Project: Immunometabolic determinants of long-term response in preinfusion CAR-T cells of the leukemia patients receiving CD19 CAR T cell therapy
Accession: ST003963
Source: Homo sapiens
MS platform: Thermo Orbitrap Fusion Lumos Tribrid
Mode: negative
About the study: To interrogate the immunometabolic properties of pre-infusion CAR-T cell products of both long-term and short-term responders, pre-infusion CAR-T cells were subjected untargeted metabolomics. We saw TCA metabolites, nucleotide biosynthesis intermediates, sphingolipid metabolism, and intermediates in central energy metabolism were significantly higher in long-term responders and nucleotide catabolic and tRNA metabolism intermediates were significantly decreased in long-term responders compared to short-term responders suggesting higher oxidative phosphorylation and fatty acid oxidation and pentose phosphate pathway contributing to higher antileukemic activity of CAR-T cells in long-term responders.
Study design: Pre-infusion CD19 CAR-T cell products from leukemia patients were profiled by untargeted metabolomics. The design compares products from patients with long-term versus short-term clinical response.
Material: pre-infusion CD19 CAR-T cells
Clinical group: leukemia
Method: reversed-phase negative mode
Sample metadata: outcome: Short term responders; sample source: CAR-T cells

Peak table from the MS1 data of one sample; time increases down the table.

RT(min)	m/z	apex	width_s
0.90	1209.2774	2.0e5	3
0.90	1235.2827	1.9e5	3
0.90	1138.1257	1.9e5	3
0.90	1201.2907	1.9e5	2
0.90	1114.7821	1.8e5	3
0.90	1182.7694	1.8e5	2
0.90	1167.2961	1.8e5	3
0.90	380.9048	1.7e5	5
0.90	951.4990	1.7e5	3
0.90	1155.4648	1.7e5	3
0.90	688.8345	1.6e5	3
0.90	756.8215	1.6e5	3
0.90	1138.4599	1.6e5	2
0.90	1002.1500	1.6e5	3
0.90	623.3940	1.6e5	3
0.90	979.4871	1.5e5	3
0.90	706.8535	1.4e5	3
0.90	1110.1381	1.4e5	3
0.90	1042.4855	1.3e5	2
0.90	112.9893	1.3e5	7
0.90	689.8712	1.3e5	3
0.90	584.8676	1.3e5	4
0.90	1070.8064	1.3e5	2
0.90	1138.7912	1.3e5	2
0.90	1030.1377	1.3e5	3
0.90	1420.7277	1.2e5	3
0.90	997.1603	1.2e5	2
0.90	1412.7375	1.2e5	2
0.90	1291.4371	1.2e5	3
0.90	1342.0896	1.2e5	2
0.90	877.3261	1.1e5	2
0.90	1277.2640	1.1e5	3
0.90	809.3377	1.1e5	2
0.90	652.8551	1.1e5	3
0.90	1098.1251	1.1e5	2
0.90	1087.8103	1.1e5	5
0.90	1002.4854	9.8e4	3
0.90	1178.4587	9.6e4	2
0.90	562.8988	8.6e4	3
0.90	1047.2939	8.6e4	3
0.90	1121.1239	8.3e4	2
0.90	1379.2475	8.1e4	3
0.90	899.8208	8.1e4	4
0.90	1201.1229	7.8e4	2
0.90	991.8115	7.4e4	3
0.90	967.8079	5.8e4	4
0.91	774.8419	3.2e5	3
0.91	835.3450	3.1e5	3
0.91	1148.7751	3.0e5	2
0.91	1039.3076	2.7e5	2
0.91	1404.7517	2.5e5	3
0.91	1115.7912	2.3e5	3
0.91	1046.7926	2.2e5	3
0.91	1073.3010	2.2e5	2
0.91	1161.1219	1.9e5	3
0.91	974.1634	1.9e5	3
0.91	1352.7383	1.8e5	3
0.91	1250.7553	1.8e5	2
0.91	1378.7438	1.8e5	3
0.91	1296.7631	1.8e5	2
0.91	1438.7419	1.8e5	3
0.91	1143.4504	1.8e5	2
0.91	448.8925	1.7e5	4
0.91	1070.4731	1.7e5	2
0.91	1243.2732	1.6e5	2
0.91	1319.7568	1.6e5	3
0.91	1141.2895	1.5e5	3
0.91	1178.1264	1.4e5	3
0.91	1472.7406	1.4e5	3
0.91	1337.2636	1.3e5	2
0.91	911.3192	1.2e5	3
0.91	1311.2579	1.1e5	2
0.91	665.3757	1.1e5	3
0.91	1075.4618	1.1e5	3
0.91	824.8097	1.1e5	3
0.91	1387.7410	1.1e5	3
0.91	1345.2531	1.0e5	2
0.91	552.8595	9.8e4	3
0.91	1410.0805	6.3e4	3
0.92	620.8465	1.2e5	3
0.93	181.9772	1.5e5	5
0.93	128.9599	1.2e5	4
0.94	201.0716	2.8e5	6
0.95	342.8748	1.0e5	4
0.96	406.7752	2.9e5	2
0.96	280.8748	2.7e5	2
0.96	160.9160	2.5e5	3
0.96	434.7691	2.3e5	3
0.96	499.6774	2.3e5	2
0.96	492.7277	2.2e5	2
0.96	610.6424	2.2e5	2
0.96	338.8336	2.2e5	2
0.96	466.7314	2.0e5	2
0.96	550.6870	1.8e5	2
0.96	355.0063	1.8e5	3
0.96	554.7271	1.4e5	2
0.96	496.7225	1.3e5	2
0.97	474.7403	3.2e5	3
0.97	414.7365	3.0e5	3
0.97	532.6986	3.0e5	2
0.97	368.7577	2.9e5	3
0.97	388.7132	2.7e5	2
0.97	552.6837	2.6e5	3
0.97	702.5329	2.6e5	2
0.97	353.0097	2.4e5	3
0.97	590.6574	2.4e5	2
0.97	426.7163	2.3e5	2
0.97	436.7659	2.1e5	3
0.97	282.7784	2.1e5	2
0.97	504.6770	2.0e5	2
0.97	428.7134	1.9e5	2
0.97	670.5985	1.9e5	2
0.97	404.7346	1.8e5	2
0.97	344.7788	1.4e5	2
0.98	474.7877	3.2e5	3
0.98	448.7642	3.2e5	3
0.98	415.0098	3.1e5	3
0.98	394.7992	2.9e5	3
0.98	356.8257	2.9e5	4
0.98	416.8290	2.8e5	3
0.98	278.8590	2.7e5	4
0.98	528.7045	2.7e5	2
0.98	534.7434	2.5e5	3
0.98	532.7465	2.3e5	2
0.98	346.7761	2.3e5	2
0.98	140.0122	2.1e5	4
0.98	448.7160	2.1e5	2
0.98	508.7196	2.0e5	2
0.98	216.8814	2.0e5	3
0.98	446.7196	1.9e5	2
0.98	452.7581	1.8e5	3
0.98	592.7023	1.8e5	3
0.98	416.7812	1.8e5	2
0.98	296.8701	1.6e5	5
0.98	132.0307	1.6e5	3
0.98	288.8173	1.6e5	3
0.98	650.6610	1.5e5	2
0.98	108.9023	1.4e5	3
0.98	408.7765	1.4e5	2
0.98	417.0071	1.2e5	2
0.98	286.8201	1.2e5	2
0.98	110.8994	1.2e5	3
0.98	183.9636	1.2e5	2
0.98	510.7166	1.1e5	2
0.98	477.0123	1.1e5	4
0.98	506.7226	1.0e5	2
0.98	474.9657	1.0e5	2
0.98	335.0692	9.6e4	4
0.98	652.6585	8.6e4	2
0.98	428.7612	8.5e4	2
0.99	214.0492	3.0e5	3
0.99	452.8059	2.7e5	3
0.99	138.9152	2.5e5	4
0.99	158.8474	2.3e5	10
0.99	243.9667	1.9e5	3
0.99	454.8042	1.8e5	5
0.99	170.9028	1.8e5	4
0.99	197.7985	1.8e5	3
0.99	476.7851	1.8e5	3
0.99	202.0454	1.5e5	4
0.99	151.8748	1.4e5	10
0.99	195.8014	1.4e5	4
0.99	250.8612	1.4e5	2
0.99	248.8642	1.3e5	3
0.99	348.8204	1.1e5	3
0.99	197.0238	9.4e4	7
0.99	145.0623	7.8e4	2
0.99	316.9820	7.6e4	4
0.99	596.7446	6.0e4	2
1.00	128.0357	3.0e5	2
1.00	168.0437	2.2e5	3
1.00	396.8447	2.1e5	6
1.00	197.8202	2.0e5	11
1.00	125.8736	1.4e5	6
1.00	175.8405	1.4e5	10
1.00	258.8742	1.3e5	3
1.00	536.7881	1.2e5	2
1.00	514.8062	1.1e5	3
1.00	218.0355	9.3e4	2
1.00	410.8211	6.1e4	2
1.01	318.8777	2.6e5	4
1.01	204.0039	1.9e5	2
1.01	576.8069	1.5e5	3
1.01	478.8293	1.4e5	2
1.01	142.9756	9.2e4	7
1.01	232.9028	7.3e4	4
1.01	378.9828	7.0e4	3
1.01	352.8622	7.0e4	3
1.01	598.7891	6.8e4	2
1.01	696.7662	6.7e4	2
1.01	102.0564	6.5e4	3
1.02	592.9818	2.4e5	3
1.02	266.0055	1.9e5	3
1.02	532.9787	1.7e5	2
1.02	530.9815	1.5e5	3
1.02	173.8433	1.4e5	9
1.02	169.8348	1.3e5	6
1.02	554.8244	1.1e5	3
1.02	221.0531	1.0e5	3
1.02	619.0058	1.0e5	3
